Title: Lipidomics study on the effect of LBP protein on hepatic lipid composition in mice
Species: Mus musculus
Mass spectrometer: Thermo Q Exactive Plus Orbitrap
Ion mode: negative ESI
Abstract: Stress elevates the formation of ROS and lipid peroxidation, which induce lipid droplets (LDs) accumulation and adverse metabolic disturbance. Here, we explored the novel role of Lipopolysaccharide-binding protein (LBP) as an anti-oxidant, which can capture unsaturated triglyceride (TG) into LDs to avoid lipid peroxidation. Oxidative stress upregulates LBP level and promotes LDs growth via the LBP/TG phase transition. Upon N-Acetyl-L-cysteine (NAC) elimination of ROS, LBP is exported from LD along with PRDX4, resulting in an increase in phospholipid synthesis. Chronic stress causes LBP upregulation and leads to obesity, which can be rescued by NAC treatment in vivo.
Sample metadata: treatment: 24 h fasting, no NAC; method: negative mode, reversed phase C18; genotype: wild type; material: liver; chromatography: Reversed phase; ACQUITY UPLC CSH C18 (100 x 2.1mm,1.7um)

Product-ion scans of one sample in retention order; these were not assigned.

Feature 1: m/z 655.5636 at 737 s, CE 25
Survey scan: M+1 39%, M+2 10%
big peaks (40-100%): [78.6756; 82.1659; 202.6139; 220.0658; 301.2242; 307.4388]
mid-size peaks (10-40%): [96.5162]

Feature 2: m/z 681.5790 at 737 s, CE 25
big peaks (40-100%): [87.0075; 88.0028]
mid-size peaks (10-40%): [110.9464; 301.2030; 301.2344; 668.6813]

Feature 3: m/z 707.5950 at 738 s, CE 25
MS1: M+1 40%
big peaks (40-100%): [112.9846]
small peaks (0-10%): [113.9882; 231.1563; 301.2293; 574.2626]

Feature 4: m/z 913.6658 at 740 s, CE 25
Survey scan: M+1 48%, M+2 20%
big peaks (40-100%): [112.9846]
mid-size peaks (10-40%): [785.6552]
small peaks (0-10%): [102.9557; 128.9587; 147.8561; 279.2325; 301.2113; 323.8800; 654.7614; 749.5634; 853.6458]

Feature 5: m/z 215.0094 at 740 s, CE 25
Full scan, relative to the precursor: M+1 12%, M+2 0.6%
big peaks (40-100%): [215.0093]
small peaks (0-10%): [214.9608; 215.0583; 215.1276]

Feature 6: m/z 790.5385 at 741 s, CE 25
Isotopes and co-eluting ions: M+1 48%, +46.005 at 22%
big peaks (40-100%): [283.2641; 327.2330; 790.5335]
mid-size peaks (10-40%): [144.9909; 255.2325; 283.2377; 301.2329; 480.3105; 744.5203]
small peaks (0-10%): [104.9274; 125.0964; 126.0874; 134.8309; 145.0495; 145.0858; 210.9612; 281.2484; 327.1913; 340.8553; 525.3760; 772.4871]

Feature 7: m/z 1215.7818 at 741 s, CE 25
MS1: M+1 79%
big peaks (40-100%): [152.9950; 1215.7798]
mid-size peaks (10-40%): [78.9578; 279.2329; 281.2488; 301.2122; 307.2639; 415.2267; 433.2362; 435.2534; 461.2666; 697.4803; 723.4971]
small peaks (0-10%): [171.0054; 245.9334; 309.2779; 725.5079; 805.7430]

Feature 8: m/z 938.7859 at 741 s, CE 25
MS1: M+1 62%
big peaks (40-100%): [221.1544; 236.1049; 293.1760]
small peaks (0-10%): [104.9494; 112.9847; 119.8728; 197.2382; 220.1476; 228.9286; 236.1300; 395.3994; 459.7043; 523.5087; 744.2954; 878.6560]

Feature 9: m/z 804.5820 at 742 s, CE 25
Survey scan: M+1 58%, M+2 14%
big peaks (40-100%): [115.9197; 158.9746]
mid-size peaks (10-40%): [100.9325; 281.2483; 744.5496]
small peaks (0-10%): [99.9247; 116.9275; 255.2328; 256.2365; 279.2319; 280.2370; 301.2320]

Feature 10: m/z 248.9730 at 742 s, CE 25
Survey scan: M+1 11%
big peaks (40-100%): [248.9729]
small peaks (0-10%): [112.9846]

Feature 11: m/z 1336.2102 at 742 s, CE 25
big peaks (40-100%): [301.2239; 644.5979; 645.6005]
mid-size peaks (10-40%): [89.9157; 89.9226; 121.1627; 190.9891]

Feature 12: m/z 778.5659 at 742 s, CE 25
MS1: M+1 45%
big peaks (40-100%): [115.9197; 158.9747]
mid-size peaks (10-40%): [255.2327]
small peaks (0-10%): [99.9249; 100.9327; 116.9276; 301.2336; 303.2336; 331.2626; 613.2878; 714.7733; 718.5389; 778.5724]

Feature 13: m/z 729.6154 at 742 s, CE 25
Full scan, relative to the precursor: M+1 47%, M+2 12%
big peaks (40-100%): [84.0079]
mid-size peaks (10-40%): [83.0236; 644.5992]
small peaks (0-10%): [82.9529; 88.0358; 127.8276; 301.2287; 341.9560; 348.1085; 388.3593; 393.1912]

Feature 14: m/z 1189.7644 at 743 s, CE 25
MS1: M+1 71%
big peaks (40-100%): [152.9950; 1189.7650]
mid-size peaks (10-40%): [78.9579; 279.2328; 281.2485; 415.2250; 433.2354; 435.2520; 697.4798; 699.4964]
small peaks (0-10%): [171.0052; 280.2369; 283.2637; 301.2092; 301.2449; 416.2299; 417.2405; 419.2564; 434.2399; 437.2681; 571.2454; 755.5188]

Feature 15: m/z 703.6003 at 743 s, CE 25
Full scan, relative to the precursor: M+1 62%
big peaks (40-100%): [84.0080; 618.5838]
mid-size peaks (10-40%): [83.0237; 301.2083; 364.3571]
small peaks (0-10%): [110.9526; 628.9552]

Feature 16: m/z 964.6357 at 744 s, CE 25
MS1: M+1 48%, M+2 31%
big peaks (40-100%): [112.9846]
mid-size peaks (10-40%): [180.9731]
small peaks (0-10%): [81.0680; 104.1323; 130.9783; 146.9608; 174.9555; 301.2209; 346.2817]

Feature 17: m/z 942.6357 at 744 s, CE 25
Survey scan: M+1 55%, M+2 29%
big peaks (40-100%): [115.9198; 158.9747]
mid-size peaks (10-40%): [100.9323]
small peaks (0-10%): [112.9850; 144.9153; 301.2192; 353.1479; 429.2074; 543.5659]

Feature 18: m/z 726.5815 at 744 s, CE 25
big peaks (40-100%): [279.2328]
mid-size peaks (10-40%): [80.9156; 680.6221; 726.5820]
small peaks (0-10%): [78.9178; 144.8958; 161.0333; 229.1517; 232.8736; 251.9633; 301.2209; 464.3517; 589.4463; 594.3823]

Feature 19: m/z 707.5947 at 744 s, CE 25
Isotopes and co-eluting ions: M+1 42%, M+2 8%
big peaks (40-100%): [87.0078; 112.9843]
mid-size peaks (10-40%): [88.0028; 128.8970; 301.2079; 301.2444; 644.2346]

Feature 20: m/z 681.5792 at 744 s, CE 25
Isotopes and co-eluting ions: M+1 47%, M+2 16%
big peaks (40-100%): [110.9329; 301.2258]
mid-size peaks (10-40%): [189.8619; 361.3982; 385.7178]

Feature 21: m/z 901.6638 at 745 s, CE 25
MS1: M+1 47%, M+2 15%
big peaks (40-100%): [112.9846]
mid-size peaks (10-40%): [773.6563]
small peaks (0-10%): [162.9691; 301.2105; 361.2225; 415.7133]

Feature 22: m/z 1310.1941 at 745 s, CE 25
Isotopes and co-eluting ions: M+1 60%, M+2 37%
big peaks (40-100%): [301.2213; 618.5834; 644.6005]
mid-size peaks (10-40%): [110.9425; 339.7714; 395.9500]

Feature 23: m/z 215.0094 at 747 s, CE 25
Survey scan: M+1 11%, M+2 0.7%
big peaks (40-100%): [215.0093]
small peaks (0-10%): [214.9599; 215.0484; 215.0573; 215.1274]

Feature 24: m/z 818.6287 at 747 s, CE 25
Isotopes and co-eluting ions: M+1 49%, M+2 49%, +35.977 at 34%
big peaks (40-100%): [758.6171; 818.6348]
mid-size peaks (10-40%): [144.9046; 168.0424; 255.2327; 301.2025; 301.2418; 303.2318; 782.6486; 786.4509]
small peaks (0-10%): [258.0266; 281.2476; 631.0922; 712.9755]

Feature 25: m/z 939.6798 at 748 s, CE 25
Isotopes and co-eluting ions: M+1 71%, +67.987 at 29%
big peaks (40-100%): [112.9846]
mid-size peaks (10-40%): [236.1051; 811.6693]
small peaks (0-10%): [168.0556; 221.1539; 237.1077; 259.7556; 293.1758; 294.1825; 301.2407]

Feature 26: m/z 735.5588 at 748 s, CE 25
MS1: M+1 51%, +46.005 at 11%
big peaks (40-100%): [89.0233; 112.9844; 301.2108]
mid-size peaks (10-40%): [106.8816; 110.9444; 113.0234; 114.0419; 117.9515; 206.0237; 230.2232; 305.2488; 335.3117; 348.0525; 735.5584]

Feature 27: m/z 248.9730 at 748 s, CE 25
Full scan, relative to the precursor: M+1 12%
big peaks (40-100%): [248.9729]
small peaks (0-10%): [112.9845]

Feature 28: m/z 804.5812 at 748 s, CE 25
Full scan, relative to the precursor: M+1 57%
big peaks (40-100%): [115.9197; 158.9747; 281.2482; 744.5514]
mid-size peaks (10-40%): [255.2322]
small peaks (0-10%): [98.9174; 99.9252; 100.9325; 112.9845; 116.9276; 244.0396; 256.2359; 279.2326; 280.2349; 301.2358; 480.3120]

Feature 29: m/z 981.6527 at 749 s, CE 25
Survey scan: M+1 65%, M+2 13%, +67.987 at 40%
big peaks (40-100%): [112.9846]
mid-size peaks (10-40%): [180.9718; 785.6560]
small peaks (0-10%): [110.9447; 301.2162; 396.7617]

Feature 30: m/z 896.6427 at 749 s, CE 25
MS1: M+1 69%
big peaks (40-100%): [112.9846]
mid-size peaks (10-40%): [331.2646; 836.6536]
small peaks (0-10%): [110.9447; 229.8016; 301.2234; 572.1509]
